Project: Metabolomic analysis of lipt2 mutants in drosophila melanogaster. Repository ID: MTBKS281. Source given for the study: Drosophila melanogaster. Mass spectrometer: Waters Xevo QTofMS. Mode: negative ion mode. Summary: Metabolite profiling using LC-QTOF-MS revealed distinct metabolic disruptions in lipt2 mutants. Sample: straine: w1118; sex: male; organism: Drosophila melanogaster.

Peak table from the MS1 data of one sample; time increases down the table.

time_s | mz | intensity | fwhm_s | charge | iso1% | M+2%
293 | 197.809 | 1.0e1 | 9 | - | - | -
294 | 202.986 | 2.0e1 | 10 | - | - | -
294 | 195.809 | 1.4e1 | 14 | - | - | -
294 | 244.996 | 6.1e0 | 6 | - | - | -
295 | 105.017 | 1.6e1 | 12 | - | - | -
295 | 134.896 | 1.4e1 | 8 | - | - | -
295 | 197.805 | 9.1e0 | 7 | - | - | -
296 | 88.046 | 4.1e0 | 5 | - | - | -
296 | 88.847 | 2.0e0 | 3 | - | - | -
297 | 169.009 | 2.4e1 | 6 | - | - | -
297 | 212.984 | 1.4e1 | 7 | - | - | -
297 | 162.940 | 1.4e1 | 6 | - | - | -
297 | 136.891 | 5.1e0 | 5 | - | - | -
297 | 169.013 | 2.5e1 | 4 | - | - | -
298 | 117.017 | 1.1e1 | 8 | - | - | -
298 | 60.017 | 6.7e0 | 15 | - | - | -
298 | 159.935 | 3.0e0 | 6 | - | - | -
298 | 153.867 | 2.0e0 | 8 | - | - | -
299 | 119.036 | 2.2e1 | 6 | - | - | -
299 | 110.903 | 1.9e1 | 15 | - | - | -
299 | 154.998 | 1.7e1 | 4 | - | - | -
299 | 89.021 | 1.3e1 | 25 | - | - | -
299 | 202.096 | 1.9e1 | 4 | - | - | -
301 | 144.973 | 1.7e1 | 4 | - | - | -
301 | 172.831 | 1.2e1 | 6 | - | - | -
302 | 110.898 | 1.7e1 | 4 | - | - | -
302 | 181.069 | 1.4e1 | 10 | - | - | -
302 | 118.968 | 7.1e0 | 7 | - | - | -
302 | 156.101 | 5.1e0 | 6 | - | - | -
302 | 101.021 | 4.1e0 | 8 | - | - | -
302 | 116.973 | 2.4e1 | 16 | - | - | -
302 | 202.989 | 1.7e1 | 10 | - | - | -
302 | 100.936 | 1.3e1 | 16 | - | - | -
302 | 130.947 | 1.3e1 | 11 | - | - | -
302 | 184.842 | 4.1e0 | 4 | - | - | -
302 | 132.869 | 2.0e0 | 8 | - | - | -
303 | 120.926 | 9.1e0 | 4 | - | - | -
303 | 192.958 | 8.1e0 | 4 | - | - | -
303 | 201.020 | 6.1e0 | 12 | - | - | -
304 | 172.834 | 1.4e1 | 12 | - | - | -
304 | 157.993 | 2.1e1 | 16 | - | - | -
304 | 128.957 | 1.6e1 | 6 | - | - | -
304 | 134.942 | 1.4e1 | 6 | - | - | -
304 | 114.052 | 5.1e0 | 5 | - | - | -
306 | 200.097 | 2.2e1 | 15 | - | - | -
306 | 181.072 | 1.5e1 | 4 | - | - | -
307 | 197.807 | 1.9e1 | 14 | - | - | -
307 | 92.928 | 1.0e1 | 8 | - | - | -
307 | 195.806 | 9.1e0 | 6 | - | - | -
307 | 125.042 | 7.0e0 | 6 | - | - | -
308 | 96.968 | 6.1e0 | 10 | - | - | -
309 | 170.833 | 1.8e1 | 8 | - | - | -
309 | 173.052 | 7.3e0 | 10 | - | - | -
310 | 142.015 | 1.4e1 | 10 | - | - | -
311 | 200.099 | 2.0e1 | 7 | - | - | -
311 | 134.893 | 1.2e1 | 11 | - | - | -
311 | 428.139 | 5.1e0 | 7 | - | - | -
312 | 94.927 | 9.1e0 | 5 | - | - | -
312 | 192.956 | 8.1e0 | 9 | - | - | -
312 | 92.931 | 7.1e0 | 8 | - | - | -
312 | 257.828 | 6.1e0 | 9 | - | - | -
312 | 179.852 | 3.0e0 | 7 | - | - | -
312 | 224.970 | 3.0e0 | 7 | - | - | -
313 | 130.945 | 1.4e1 | 9 | - | - | -
313 | 102.956 | 1.4e1 | 12 | - | - | -
314 | 128.962 | 2.3e1 | 3 | - | - | -
314 | 183.046 | 1.7e1 | 5 | - | - | -
314 | 61.023 | 3.0e0 | 7 | - | - | -
315 | 181.068 | 1.5e1 | 5 | - | - | -
316 | 74.940 | 9.1e0 | 17 | - | - | -
316 | 181.836 | 2.0e0 | 8 | - | - | -
316 | 134.943 | 1.6e1 | 17 | - | - | -
316 | 89.025 | 1.0e1 | 7 | - | - | -
316 | 190.020 | 7.1e0 | 5 | - | - | -
317 | 181.073 | 1.5e1 | 5 | - | - | -
317 | 100.933 | 1.1e1 | 5 | - | - | -
317 | 242.068 | 3.0e0 | 8 | - | - | -
318 | 142.019 | 1.8e1 | 22 | - | - | -
318 | 168.838 | 1.3e1 | 7 | - | - | -
318 | 112.897 | 6.1e0 | 22 | - | - | -
318 | 131.949 | 2.0e0 | 10 | - | - | -
318 | 181.836 | 2.0e0 | 8 | - | - | -
319 | 160.933 | 9.1e0 | 6 | - | - | -
320 | 103.040 | 4.1e0 | 6 | - | - | -
320 | 71.015 | 1.1e1 | 7 | - | - | -
320 | 222.041 | 9.1e0 | 4 | - | - | -
321 | 128.040 | 3.0e0 | 5 | - | - | -
322 | 119.035 | 2.5e1 | 8 | - | - | -
322 | 421.077 | 1.9e1 | 6 | - | - | -
322 | 112.042 | 1.3e1 | 8 | - | - | -
322 | 113.045 | 3.0e0 | 5 | - | - | -
323 | 145.050 | 1.5e1 | 5 | - | - | -
323 | 89.022 | 1.1e1 | 15 | - | - | -
323 | 135.056 | 1.0e1 | 8 | - | - | -
323 | 92.929 | 9.1e0 | 4 | - | - | -
323 | 240.972 | 8.1e0 | 8 | - | - | -
323 | 174.039 | 2.0e0 | 6 | - | - | -
323 | 136.893 | 6.1e0 | 7 | - | - | -
323 | 284.991 | 3.0e0 | 7 | - | - | -
324 | 118.921 | 2.3e1 | 5 | - | - | -
324 | 96.966 | 4.1e0 | 5 | - | - | -
325 | 267.090 | 1.3e1 | 6 | - | - | -
325 | 103.043 | 5.1e0 | 12 | - | - | -
325 | 116.971 | 1.8e1 | 17 | - | - | -
325 | 254.969 | 9.0e0 | 9 | - | - | -
325 | 218.002 | 6.1e0 | 8 | - | - | -
326 | 156.100 | 6.1e0 | 6 | - | - | -
326 | 73.030 | 3.0e0 | 7 | - | - | -
327 | 202.989 | 1.5e1 | 4 | - | - | -
327 | 118.968 | 1.5e1 | 4 | - | - | -
327 | 99.045 | 4.1e0 | 6 | - | - | -
327 | 136.888 | 7.1e0 | 8 | - | - | -
328 | 197.811 | 7.5e0 | 8 | - | - | -
328 | 121.035 | 2.0e0 | 6 | - | - | -
329 | 130.947 | 2.2e1 | 17 | - | - | -
329 | 188.966 | 4.1e0 | 6 | - | - | -
329 | 91.005 | 4.1e0 | 5 | - | - | -
330 | 217.047 | 2.2e1 | 8 | - | - | -
330 | 134.940 | 1.6e1 | 6 | - | - | -
330 | 224.978 | 5.1e0 | 6 | - | - | -
331 | 87.010 | 1.8e1 | 17 | - | - | -
331 | 336.962 | 5.1e0 | 4 | - | - | -
332 | 172.834 | 1.4e1 | 8 | - | - | -
332 | 128.956 | 2.6e1 | 10 | - | - | -
332 | 181.070 | 1.7e1 | 21 | - | - | -
332 | 117.017 | 1.6e1 | 6 | - | - | -
332 | 116.927 | 7.1e0 | 13 | - | - | -
333 | 200.093 | 2.1e1 | 4 | - | - | -
333 | 100.933 | 1.3e1 | 13 | - | - | -
334 | 161.936 | 4.1e0 | 4 | - | - | -
335 | 112.987 | 1.4e1 | 10 | - | - | -
335 | 74.940 | 1.0e1 | 8 | - | - | -
336 | 228.163 | 1.4e1 | 13 | - | - | -
336 | 195.810 | 1.0e1 | 6 | - | - | -
336 | 118.973 | 8.3e0 | 6 | - | - | -
336 | 180.855 | 5.1e0 | 7 | - | - | -
337 | 257.831 | 8.1e0 | 5 | - | - | -
337 | 188.974 | 3.0e0 | 5 | - | - | -
337 | 119.032 | 1.9e1 | 6 | - | - | -
337 | 74.943 | 6.1e0 | 6 | - | - | -
337 | 125.049 | 4.4e0 | 13 | - | - | -
337 | 105.024 | 3.0e0 | 11 | - | - | -
338 | 134.896 | 1.5e1 | 7 | - | - | -
339 | 200.098 | 2.0e1 | 10 | 1 | 15 | 60
339 | 197.809 | 1.4e1 | 7 | - | - | -
339 | 94.927 | 7.1e0 | 6 | - | - | -
339 | 178.865 | 2.0e0 | 4 | - | - | -
341 | 142.020 | 1.9e1 | 28 | - | - | -
341 | 352.940 | 7.1e0 | 8 | - | - | -
341 | 133.053 | 4.1e0 | 6 | - | - | -
341 | 119.036 | 2.2e1 | 6 | - | - | -
341 | 116.974 | 2.1e1 | 15 | - | - | -
341 | 181.068 | 1.7e1 | 7 | - | - | -
341 | 168.834 | 9.6e0 | 11 | - | - | -
341 | 74.942 | 8.6e0 | 11 | - | - | -
342 | 157.993 | 2.0e1 | 17 | - | - | -
342 | 118.967 | 8.1e0 | 6 | - | - | -
343 | 112.983 | 1.6e1 | 9 | - | - | -
343 | 170.833 | 1.4e1 | 8 | - | - | -
343 | 100.935 | 1.4e1 | 15 | - | - | -
343 | 147.065 | 7.1e0 | 17 | - | - | -
343 | 125.037 | 5.9e0 | 8 | - | - | -
344 | 128.959 | 2.5e1 | 20 | - | - | -
344 | 160.935 | 9.1e0 | 10 | - | - | -
344 | 104.953 | 4.1e0 | 5 | - | - | -
345 | 110.900 | 2.2e1 | 10 | - | - | -
345 | 130.943 | 1.8e1 | 7 | - | - | -
345 | 112.898 | 8.1e0 | 9 | - | - | -
345 | 238.988 | 7.1e0 | 11 | - | - | -
345 | 117.055 | 3.0e0 | 6 | - | - | -
346 | 103.001 | 1.6e1 | 8 | - | - | -
346 | 100.932 | 1.4e1 | 15 | - | - | -
346 | 242.078 | 3.0e0 | 9 | - | - | -
347 | 89.025 | 1.1e1 | 13 | - | - | -
347 | 172.832 | 7.7e0 | 15 | - | - | -
348 | 352.946 | 6.1e0 | 6 | - | - | -
348 | 257.822 | 4.1e0 | 6 | - | - | -
349 | 108.900 | 2.5e1 | 11 | - | - | -
349 | 200.096 | 2.2e1 | 15 | - | - | -
349 | 99.044 | 7.1e0 | 11 | - | - | -
350 | 217.048 | 2.5e1 | 4 | - | - | -
350 | 191.021 | 4.9e0 | 6 | - | - | -
351 | 240.957 | 9.1e0 | 6 | - | - | -
351 | 228.156 | 8.1e0 | 4 | - | - | -
351 | 137.892 | 2.0e0 | 4 | - | - | -
352 | 181.070 | 1.6e1 | 6 | - | - | -
352 | 112.894 | 5.1e0 | 7 | - | - | -
352 | 170.081 | 2.0e0 | 5 | - | - | -
353 | 60.017 | 7.0e0 | 15 | - | - | -
354 | 195.809 | 1.5e1 | 8 | - | - | -
354 | 192.955 | 9.8e0 | 7 | - | - | -
354 | 174.972 | 7.1e0 | 9 | - | - | -
354 | 104.951 | 4.1e0 | 8 | - | - | -
356 | 144.971 | 9.8e0 | 5 | - | - | -
356 | 130.050 | 7.1e0 | 6 | - | - | -
356 | 103.038 | 5.9e0 | 3 | - | - | -
356 | 234.056 | 5.1e0 | 4 | - | - | -
357 | 189.079 | 3.0e0 | 4 | - | - | -
358 | 197.026 | 1.0e1 | 9 | - | - | -
358 | 68.052 | 3.0e0 | 6 | - | - | -
